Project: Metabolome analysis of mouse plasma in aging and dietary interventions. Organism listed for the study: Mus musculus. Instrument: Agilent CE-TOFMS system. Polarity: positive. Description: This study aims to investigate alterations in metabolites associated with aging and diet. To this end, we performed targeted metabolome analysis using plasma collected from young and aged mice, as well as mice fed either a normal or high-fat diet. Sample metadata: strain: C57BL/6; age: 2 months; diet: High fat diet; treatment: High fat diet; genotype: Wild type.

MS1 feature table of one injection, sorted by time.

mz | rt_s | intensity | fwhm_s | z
425.220 | 2925 | 6.8e3 | 16 | -
66.695 | 2925 | 4.1e3 | 6 | -
66.024 | 2926 | 8.8e3 | 12 | -
66.742 | 2926 | 3.9e3 | 5 | -
67.351 | 2926 | 2.7e3 | 8 | -
55.037 | 2928 | 1.1e4 | 15 | -
385.291 | 2928 | 2.8e3 | 155 | -
425.213 | 2930 | 6.9e3 | 9 | -
116.996 | 2932 | 5.3e3 | 5 | -
68.021 | 2932 | 4.0e3 | 13 | -
165.014 | 2932 | 2.8e3 | 109 | -
67.328 | 2932 | 2.7e3 | 6 | -
66.474 | 2934 | 5.5e3 | 5 | -
66.719 | 2934 | 4.2e3 | 10 | -
135.027 | 2934 | 3.0e3 | 35 | -
425.220 | 2934 | 7.0e3 | 14 | -
107.072 | 2934 | 3.8e3 | 14 | -
67.275 | 2936 | 2.8e3 | 4 | -
66.724 | 2938 | 4.0e3 | 5 | -
297.245 | 2938 | 2.6e3 | 23 | -
267.228 | 2938 | 2.6e3 | 10 | -
66.230 | 2938 | 8.4e3 | 5 | -
55.037 | 2940 | 1.1e4 | 6 | -
65.986 | 2940 | 9.5e3 | 7 | -
66.160 | 2942 | 1.3e4 | 13 | -
134.997 | 2944 | 6.7e3 | 98 | -
84.961 | 2944 | 3.0e3 | 107 | -
182.033 | 2944 | 3.0e3 | 35 | -
107.073 | 2946 | 3.5e3 | 5 | -
66.926 | 2948 | 3.3e3 | 7 | -
116.986 | 2950 | 5.5e3 | 5 | -
425.220 | 2950 | 6.7e3 | 12 | -
68.017 | 2950 | 3.8e3 | 7 | -
66.196 | 2951 | 1.2e4 | 5 | -
311.254 | 2952 | 5.3e3 | 241 | -
87.080 | 2952 | 2.7e3 | 55 | -
66.992 | 2953 | 3.2e3 | 5 | -
66.182 | 2956 | 1.3e4 | 5 | -
297.245 | 2956 | 2.6e3 | 11 | -
66.352 | 2958 | 6.4e3 | 7 | -
